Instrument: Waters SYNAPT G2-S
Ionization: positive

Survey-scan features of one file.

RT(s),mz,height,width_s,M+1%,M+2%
690,228.269,2.1e2,36,-,-
690,249.110,1.5e2,36,-,-
690,220.170,1.4e2,39,-,-
693,357.147,1.4e3,35,22,-
693,175.084,3.8e2,23,-,-
693,421.232,3.7e2,103,-,-
693,189.051,3.1e2,31,-,-
693,447.907,2.6e2,28,-,-
693,272.151,2.3e2,39,-,-
693,614.818,2.0e2,64,-,-
693,370.867,1.9e2,44,-,-
693,277.141,1.9e2,36,-,-
693,162.092,1.4e2,28,-,-
698,174.082,1.1e3,186,-,-
698,304.301,4.8e2,31,-,-
698,684.200,3.3e2,55,-,-
698,368.424,3.2e2,36,-,-
698,175.099,2.2e2,47,-,-
698,269.137,2.1e2,36,-,-
698,338.340,1.9e2,52,-,-
701,179.064,1.3e3,267,19,-
701,640.444,6.9e2,15,-,-
701,638.468,4.3e2,15,-,-
701,120.081,3.7e2,60,-,-
701,165.103,3.4e2,111,-,-
701,150.977,3.1e2,175,-,-
701,178.160,3.0e2,107,-,-
701,124.077,2.7e2,32,-,-
701,743.526,2.2e2,47,-,-
701,156.987,1.8e2,32,-,-
701,191.118,1.7e2,44,-,-
701,153.067,1.6e2,28,-,-
701,369.294,1.5e2,23,-,-
706,190.097,3.5e2,39,-,-
706,118.066,2.6e2,64,-,-
706,166.120,2.4e2,36,-,-
706,190.160,2.3e2,31,-,-
706,389.250,2.0e2,24,-,-
706,316.181,1.7e2,52,-,-
710,393.300,4.6e2,32,-,-
